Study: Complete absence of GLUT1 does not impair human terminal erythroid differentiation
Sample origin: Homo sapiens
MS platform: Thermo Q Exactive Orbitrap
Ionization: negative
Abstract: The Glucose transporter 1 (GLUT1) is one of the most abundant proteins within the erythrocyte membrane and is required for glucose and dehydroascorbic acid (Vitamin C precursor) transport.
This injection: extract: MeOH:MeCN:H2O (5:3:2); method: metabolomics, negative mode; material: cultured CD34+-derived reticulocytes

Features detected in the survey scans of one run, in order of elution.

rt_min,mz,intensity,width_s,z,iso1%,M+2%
1.67,121.943,3.3e3,10,-,-,-
1.67,86.023,2.9e3,9,-,-,-
1.67,148.938,2.1e3,9,-,-,-
1.67,213.055,1.8e3,14,-,-,-
1.68,115.919,4.9e4,19,-,-,-
1.68,90.932,1.4e4,14,-,-,-
1.68,206.944,1.1e4,19,-,-,-
1.68,208.960,1.0e4,15,-,-,-
1.68,201.025,8.8e3,15,-,-,-
1.68,131.983,6.4e3,10,-,-,-
1.68,116.919,5.9e3,7,-,-,-
1.68,106.927,5.4e3,11,-,-,-
1.68,220.960,5.3e3,22,-,-,-
1.68,102.932,3.0e3,8,-,-,-
1.68,136.931,2.2e3,25,-,-,-
1.68,160.938,1.8e4,17,-,-,-
1.68,381.107,1.5e4,2,-,-,-
1.68,130.086,2.6e3,3,-,-,-
1.68,162.930,2.4e3,7,-,-,-
1.69,201.112,5.5e4,3,-,-,-
1.69,330.071,5.4e4,2,-,-,-
1.69,283.049,4.0e4,2,-,-,-
1.69,327.096,3.6e4,2,-,-,-
1.69,167.070,3.4e4,2,-,-,-
1.69,145.086,3.1e4,3,-,-,-
1.69,187.097,2.9e4,4,-,-,-
1.69,335.062,2.8e4,2,-,-,-
1.69,385.011,2.5e4,2,-,-,-
1.69,319.025,2.0e4,2,-,-,-
1.69,389.136,1.8e4,2,-,-,-
1.69,181.086,1.7e4,2,-,-,-
1.69,351.036,1.4e4,2,-,-,-
1.69,381.068,1.4e4,2,-,-,-
1.69,210.077,1.3e4,2,-,-,-
1.69,217.107,1.2e4,2,-,-,-
1.69,153.091,1.0e4,5,-,-,-
1.69,116.034,9.3e3,3,-,-,-
1.69,215.092,9.2e3,2,-,-,-
1.69,74.023,9.1e3,3,-,-,-
1.69,229.107,9.0e3,4,-,-,-
